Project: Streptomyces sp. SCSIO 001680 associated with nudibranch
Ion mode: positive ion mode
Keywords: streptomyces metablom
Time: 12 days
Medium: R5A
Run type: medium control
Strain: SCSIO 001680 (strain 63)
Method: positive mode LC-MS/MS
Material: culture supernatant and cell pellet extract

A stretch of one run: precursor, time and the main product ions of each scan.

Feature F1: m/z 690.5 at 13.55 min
549.5 [100]
690.5 [39]
95.2 [24]
81.2 [16]
109.2 [15]
97.2 [13]
123.2 [11]
111.2 [10]
268.3 [9]
137.2 [8]
121.2 [6]
299.3 [6]
69.2 [6]
282.3 [4]
149.2 [3]
237.3 [3]
163.2 [2]
313.3 [2]

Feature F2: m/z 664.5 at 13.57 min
523.5 [100]
95.2 [25]
664.5 [23]
109.2 [19]
81.2 [14]
85.2 [13]
123.2 [11]
97.2 [10]
83.2 [10]
111.2 [9]
137.2 [7]
268.3 [7]
254.3 [6]
299.3 [5]
225.3 [3]
151.2 [2]

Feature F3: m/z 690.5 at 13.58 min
549.5 [100]
690.5 [38]
95.2 [23]
109.2 [16]
81.2 [14]
123.2 [13]
97.2 [11]
111.2 [10]
268.3 [9]
85.2 [7]
137.2 [7]
69.2 [5]
251.3 [5]
282.3 [4]
325.3 [4]
151.2 [4]
299.3 [4]
237.3 [3]
163.2 [2]

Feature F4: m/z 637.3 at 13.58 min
637.3 [100]
337.0 [66]
393.1 [54]
581.2 [30]
147.2 [23]
525.2 [21]
239.1 [11]
163.1 [4]
83.1 [3]

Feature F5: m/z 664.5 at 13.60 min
523.5 [100]
664.5 [24]
95.2 [23]
109.2 [17]
123.2 [12]
81.2 [12]
85.2 [11]
97.2 [10]
83.2 [9]
111.2 [8]
137.2 [7]
268.3 [7]
254.3 [6]
299.3 [5]
225.3 [4]
125.2 [3]
151.2 [3]

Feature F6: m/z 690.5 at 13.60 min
549.5 [100]
690.5 [38]
95.2 [24]
109.2 [17]
81.2 [13]
83.2 [12]
97.2 [11]
123.2 [11]
111.2 [9]
268.3 [8]
137.2 [7]
85.2 [7]
71.2 [5]
282.3 [4]
251.3 [4]
299.3 [4]
151.2 [3]
325.3 [3]
313.3 [3]
237.3 [3]

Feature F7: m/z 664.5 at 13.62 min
523.5 [100]
664.5 [23]
95.2 [21]
109.2 [17]
81.2 [13]
85.2 [11]
97.2 [10]
123.2 [9]
83.2 [9]
137.2 [8]
111.2 [8]
71.2 [7]
254.3 [6]
268.3 [6]
299.3 [4]
151.2 [3]
225.3 [3]
125.2 [3]
313.3 [3]
211.2 [2]

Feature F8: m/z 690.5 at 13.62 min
549.5 [100]
690.5 [38]
95.2 [24]
109.2 [18]
81.2 [14]
83.2 [13]
97.2 [12]
123.2 [11]
111.2 [9]
268.3 [8]
137.2 [7]
85.2 [7]
251.3 [6]
69.2 [5]
299.3 [5]
282.3 [4]
151.2 [4]
237.3 [4]
311.3 [2]

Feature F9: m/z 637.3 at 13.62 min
637.3 [100]
337.0 [64]
393.1 [47]
581.2 [27]
525.2 [19]
147.2 [19]
239.1 [10]
469.1 [10]
83.1 [5]
163.1 [3]
189.2 [3]
261.0 [3]
133.2 [3]

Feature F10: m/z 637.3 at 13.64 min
637.3 [100]
337.0 [84]
393.1 [60]
581.2 [29]
147.2 [26]
525.2 [22]
239.1 [13]
469.1 [10]
83.1 [6]
295.1 [5]
163.1 [5]
189.2 [3]
261.0 [3]
133.2 [3]

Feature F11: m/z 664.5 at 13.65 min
523.5 [100]
664.5 [24]
95.2 [20]
109.2 [12]
85.2 [9]
123.2 [8]
81.2 [8]
97.2 [7]
83.2 [6]
137.2 [6]
268.3 [6]
254.3 [6]
111.2 [5]
299.3 [4]
225.3 [3]
313.3 [2]
125.2 [2]
151.2 [2]

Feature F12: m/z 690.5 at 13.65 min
549.5 [100]
690.5 [39]
95.2 [26]
81.2 [17]
109.2 [16]
97.2 [13]
123.2 [10]
111.2 [9]
268.3 [8]
85.2 [7]
137.2 [6]
151.2 [5]
299.3 [5]
251.3 [5]
69.2 [5]
282.3 [4]
237.3 [4]
313.3 [3]

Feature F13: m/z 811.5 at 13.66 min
551.5 [100]
95.2 [14]
109.2 [12]
123.2 [10]
83.2 [6]
137.2 [5]

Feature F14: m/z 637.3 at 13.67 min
637.3 [100]
337.0 [87]
393.1 [62]
581.2 [30]
147.2 [25]
525.2 [22]
239.1 [14]
469.1 [10]
83.1 [7]
295.1 [5]
163.1 [4]
189.2 [3]
175.1 [3]
261.0 [3]

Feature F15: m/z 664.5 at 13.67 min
523.5 [100]
664.5 [26]
95.2 [17]
109.2 [13]
81.2 [10]
123.2 [9]
97.2 [9]
111.2 [7]
137.2 [5]
268.3 [5]
299.3 [5]
254.3 [4]
225.3 [3]
313.3 [2]
151.2 [2]

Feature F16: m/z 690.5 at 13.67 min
549.5 [100]
690.5 [36]
95.2 [22]
109.2 [18]
81.2 [13]
97.2 [12]
123.2 [10]
111.2 [9]
137.2 [6]
268.3 [6]
85.2 [5]
69.2 [5]
299.3 [4]
237.3 [4]
282.3 [4]
151.2 [3]
163.2 [2]

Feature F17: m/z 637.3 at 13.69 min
637.3 [100]
337.0 [82]
393.1 [59]
581.2 [31]
147.2 [23]
525.2 [22]
239.1 [12]
469.1 [10]
295.1 [6]
83.1 [6]
163.1 [4]
189.2 [4]
261.0 [3]
133.2 [2]
175.1 [2]

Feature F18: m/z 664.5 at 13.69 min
523.5 [100]
664.5 [25]
95.2 [19]
109.2 [14]
81.2 [9]
123.2 [8]
97.2 [8]
83.2 [7]
111.2 [6]
137.2 [6]
254.3 [5]
268.3 [5]
299.3 [4]
225.3 [3]
125.2 [3]
151.2 [2]

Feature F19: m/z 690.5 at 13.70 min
549.5 [100]
690.5 [35]
95.2 [25]
109.2 [16]
81.2 [13]
97.2 [13]
123.2 [11]
83.2 [11]
111.2 [8]
137.2 [7]
268.3 [7]
85.2 [7]
121.2 [7]
135.2 [5]
69.2 [5]
299.3 [4]
151.2 [4]
282.3 [4]
251.3 [3]
237.3 [3]
325.3 [3]

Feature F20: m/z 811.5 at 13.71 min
551.5 [100]
95.2 [15]
109.2 [14]
123.2 [9]
83.2 [8]
137.2 [5]

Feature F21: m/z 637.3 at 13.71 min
637.3 [100]
337.0 [77]
393.1 [58]
581.2 [32]
525.2 [23]
147.2 [20]
239.1 [12]
469.1 [11]
83.1 [5]
295.1 [4]
163.1 [4]
261.0 [3]
189.2 [3]
227.1 [3]
175.1 [2]
161.2 [2]
91.1 [2]
133.2 [2]

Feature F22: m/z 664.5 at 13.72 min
523.5 [100]
664.5 [26]
95.2 [20]
109.2 [11]
123.2 [9]
97.2 [9]
85.2 [9]
81.2 [8]
137.2 [7]
111.2 [7]
254.3 [6]
268.3 [5]
299.3 [4]
151.2 [2]
225.3 [2]

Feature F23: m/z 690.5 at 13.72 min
549.5 [100]
690.5 [36]
95.2 [26]
109.2 [17]
81.2 [13]
83.2 [13]
97.2 [12]
123.2 [11]
111.2 [9]
85.2 [8]
268.3 [8]
137.2 [7]
135.2 [6]
237.3 [5]
282.3 [5]
69.2 [5]
299.3 [4]
251.3 [3]
151.2 [3]
163.2 [2]
219.2 [2]

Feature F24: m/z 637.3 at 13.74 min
637.3 [100]
337.0 [90]
393.1 [65]
581.2 [30]
147.2 [27]
525.2 [26]
239.1 [14]
469.1 [11]
83.1 [6]
295.1 [6]
163.1 [5]
261.0 [3]
189.2 [3]
133.2 [3]
175.1 [3]

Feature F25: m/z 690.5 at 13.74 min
549.5 [100]
690.5 [35]
95.2 [21]
109.2 [16]
81.2 [13]
83.2 [12]
97.2 [11]
123.2 [9]
111.2 [9]
268.3 [9]
137.2 [8]
282.3 [5]
69.2 [4]
299.3 [3]
237.3 [3]
149.2 [3]
313.3 [3]
125.2 [3]

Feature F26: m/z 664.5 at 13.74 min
523.5 [100]
664.5 [25]
95.2 [19]
109.2 [13]
81.2 [10]
123.2 [9]
85.2 [8]
97.2 [8]
254.3 [7]
111.2 [7]
137.2 [7]
71.2 [5]
299.3 [4]
225.3 [3]
151.2 [2]

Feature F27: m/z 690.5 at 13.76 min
549.5 [100]
690.5 [35]
95.2 [30]
109.2 [22]
81.2 [16]
83.2 [16]
97.2 [15]
123.2 [14]
111.2 [11]
137.2 [10]
268.3 [9]
85.2 [9]
69.2 [6]
237.3 [5]
282.3 [5]
71.2 [5]
299.3 [5]
149.2 [5]
325.3 [3]
294.3 [2]
163.2 [2]
207.2 [2]

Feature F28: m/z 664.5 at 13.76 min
523.5 [100]
664.5 [24]
95.2 [20]
109.2 [13]
85.2 [10]
81.2 [10]
123.2 [10]
97.2 [9]
83.2 [8]
111.2 [8]
268.3 [7]
137.2 [6]
254.3 [5]
299.3 [4]
225.3 [3]
151.2 [2]

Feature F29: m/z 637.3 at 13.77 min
637.3 [100]
337.0 [70]
393.1 [54]
581.2 [31]
147.2 [23]
525.2 [19]
239.1 [12]
83.1 [4]
189.2 [4]

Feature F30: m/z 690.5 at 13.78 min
549.5 [100]
690.5 [34]
95.2 [30]
109.2 [21]
81.2 [17]
97.2 [15]
83.2 [15]
123.2 [11]
111.2 [10]
85.2 [9]
268.3 [9]
137.2 [8]
121.2 [8]
71.2 [5]
282.3 [5]
151.2 [5]
237.3 [4]
299.3 [4]
325.3 [3]
163.2 [3]
99.2 [2]
219.2 [2]

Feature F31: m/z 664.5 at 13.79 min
523.5 [100]
664.5 [26]
95.2 [20]
109.2 [12]
81.2 [10]
85.2 [9]
123.2 [9]
83.2 [8]
97.2 [8]
268.3 [6]
111.2 [6]
254.3 [6]
137.2 [5]
299.3 [4]
225.3 [3]
151.2 [2]

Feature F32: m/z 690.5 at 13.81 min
549.5 [100]
690.5 [35]
95.2 [30]
109.2 [20]
97.2 [17]
81.2 [16]
83.2 [16]
123.2 [12]
111.2 [10]
121.2 [9]
137.2 [9]
268.3 [9]
135.2 [8]
85.2 [8]
69.2 [6]
237.3 [6]
282.3 [5]
299.3 [5]
151.2 [4]
125.2 [4]
149.2 [4]
313.3 [3]
163.2 [3]

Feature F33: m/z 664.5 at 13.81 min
523.5 [100]
664.5 [23]
95.2 [19]
109.2 [13]
123.2 [9]
81.2 [9]
97.2 [9]
111.2 [6]
137.2 [6]
268.3 [5]
254.3 [5]
299.3 [4]
225.3 [4]
151.2 [2]

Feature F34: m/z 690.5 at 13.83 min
549.5 [100]
690.5 [37]
95.2 [29]
109.2 [19]
81.2 [15]
83.2 [15]
97.2 [14]
123.2 [12]
111.2 [10]
137.2 [9]
268.3 [9]
121.2 [8]
85.2 [7]
135.2 [7]
69.2 [6]
282.3 [6]
237.3 [5]
251.3 [5]
299.3 [4]
125.2 [4]
151.2 [4]
313.3 [3]
219.2 [2]

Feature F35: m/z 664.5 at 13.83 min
523.5 [100]
664.5 [23]
95.2 [19]
109.2 [12]
85.2 [9]
81.2 [9]
97.2 [8]
123.2 [7]
111.2 [5]
268.3 [5]
137.2 [5]
254.3 [5]
299.3 [4]
225.3 [3]

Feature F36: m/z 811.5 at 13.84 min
551.5 [100]
95.2 [15]
109.2 [12]
137.2 [8]
123.2 [8]
81.2 [5]

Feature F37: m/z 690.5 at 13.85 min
549.5 [100]
690.5 [35]
95.2 [31]
109.2 [19]
81.2 [19]
83.2 [15]
97.2 [14]
123.2 [13]
111.2 [11]
137.2 [9]
135.2 [9]
121.2 [8]
85.2 [8]
268.3 [7]
282.3 [5]
69.2 [5]
237.3 [5]
251.3 [5]
151.2 [4]
299.3 [4]
313.3 [3]
207.3 [2]

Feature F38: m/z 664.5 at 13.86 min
523.5 [100]
664.5 [24]
95.2 [21]
109.2 [13]
81.2 [10]
97.2 [9]
123.2 [9]
85.2 [9]
254.3 [6]
111.2 [6]
268.3 [5]
137.2 [5]
299.3 [5]
225.3 [3]
313.3 [2]
151.2 [2]

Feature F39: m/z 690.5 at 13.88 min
549.5 [100]
690.5 [33]
95.2 [27]
109.2 [20]
81.2 [17]
97.2 [15]
83.2 [14]
123.2 [12]
111.2 [9]
137.2 [8]
121.2 [8]
268.3 [7]
135.2 [7]
85.2 [7]
282.3 [6]
69.2 [6]
71.2 [5]
237.3 [5]
251.3 [4]
151.2 [4]
299.3 [4]
313.3 [4]
125.2 [3]
325.3 [3]
219.2 [2]
311.3 [2]

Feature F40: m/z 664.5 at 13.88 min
523.5 [100]
664.5 [24]
95.2 [16]
109.2 [13]
123.2 [8]
81.2 [8]
97.2 [7]
83.2 [7]
111.2 [6]
137.2 [6]
268.3 [6]
254.3 [5]
299.3 [4]
225.3 [3]
125.2 [2]
151.2 [2]

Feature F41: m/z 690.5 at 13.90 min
549.5 [100]
690.5 [33]
95.2 [33]
109.2 [20]
81.2 [17]
83.2 [16]
97.2 [14]
123.2 [13]
111.2 [9]
121.2 [9]
135.2 [8]
85.2 [8]
268.3 [8]
137.2 [8]
282.3 [6]
237.3 [5]
69.2 [5]
251.3 [5]
151.2 [5]
299.3 [4]
125.2 [4]
149.2 [4]
325.3 [3]
313.3 [3]
311.3 [3]
163.2 [2]
219.2 [2]

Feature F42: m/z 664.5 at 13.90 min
523.5 [100]
664.5 [24]
95.2 [20]
109.2 [13]
81.2 [10]
85.2 [9]
97.2 [9]
123.2 [8]
137.2 [7]
268.3 [7]
71.2 [5]
254.3 [5]
111.2 [5]
299.3 [4]
151.2 [3]
225.3 [3]
285.3 [3]
313.3 [2]

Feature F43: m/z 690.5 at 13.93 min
549.5 [100]
690.5 [33]
95.2 [20]
109.2 [14]
81.2 [11]
97.2 [11]
83.2 [10]
123.2 [9]
111.2 [8]
135.2 [6]
268.3 [6]
137.2 [6]
121.2 [6]
85.2 [5]
282.3 [4]
237.3 [4]
251.3 [4]
69.2 [4]
299.3 [3]
149.2 [3]
313.3 [3]
325.3 [2]

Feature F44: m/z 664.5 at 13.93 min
523.5 [100]
664.5 [23]
95.2 [18]
109.2 [12]
81.2 [10]
85.2 [9]
123.2 [8]
97.2 [8]
111.2 [7]
137.2 [6]
254.3 [6]
268.3 [5]
299.3 [5]
225.3 [3]
285.3 [3]
151.2 [2]
313.3 [2]

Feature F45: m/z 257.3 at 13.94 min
257.3 [100]
103.2 [20]
89.1 [13]
83.2 [11]
71.2 [9]
131.2 [5]

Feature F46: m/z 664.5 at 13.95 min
523.5 [100]
664.5 [22]
95.2 [18]
109.2 [13]
81.2 [10]
85.2 [9]
123.2 [8]
97.2 [8]
111.2 [6]
137.2 [6]
83.2 [6]
268.3 [6]
254.3 [5]
299.3 [4]
225.3 [3]
151.2 [2]

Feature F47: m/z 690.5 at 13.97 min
549.5 [100]
690.5 [33]
95.2 [22]
109.2 [15]
83.2 [11]
97.2 [11]
81.2 [11]
123.2 [10]
111.2 [7]
268.3 [7]
121.2 [7]
135.2 [6]
85.2 [6]
137.2 [6]
71.2 [5]
237.3 [4]
151.2 [4]
282.3 [4]
251.3 [4]
299.3 [3]
313.3 [3]
311.3 [2]
163.2 [2]

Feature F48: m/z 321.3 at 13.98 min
321.3 [100]
303.3 [27]
95.2 [19]
83.2 [15]
109.2 [14]
121.2 [12]
135.2 [7]
69.2 [6]
149.2 [5]

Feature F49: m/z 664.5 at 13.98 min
523.5 [100]
664.5 [23]
95.2 [21]
109.2 [12]
123.2 [9]
81.2 [9]
85.2 [9]
97.2 [8]
254.3 [6]
111.2 [6]
137.2 [6]
268.3 [5]
299.3 [4]
225.3 [3]
151.2 [3]

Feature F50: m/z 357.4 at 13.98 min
321.3 [100]
303.3 [54]
95.2 [53]
83.2 [50]
97.2 [50]
135.2 [40]
121.2 [37]
85.2 [35]
81.2 [34]
109.2 [32]
153.2 [31]
149.2 [30]
139.2 [29]
107.2 [29]
93.2 [28]
167.2 [27]
163.2 [27]
125.2 [26]
71.2 [24]
181.2 [22]
69.2 [22]
111.2 [22]
195.2 [20]
157.2 [19]
209.2 [18]
171.2 [17]
213.2 [17]
223.2 [16]

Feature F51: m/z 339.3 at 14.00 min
321.3 [100]
83.2 [77]
95.2 [73]
303.3 [69]
97.2 [67]
135.2 [64]
81.2 [62]
121.2 [60]
93.2 [51]
85.2 [50]
149.2 [49]
107.2 [48]
153.2 [45]
109.2 [42]
69.2 [39]
139.2 [39]
125.2 [38]
167.2 [37]
111.2 [37]
163.2 [36]
71.2 [32]
181.2 [30]
177.2 [30]
195.2 [25]
209.2 [24]
191.2 [21]
223.2 [20]
237.3 [18]
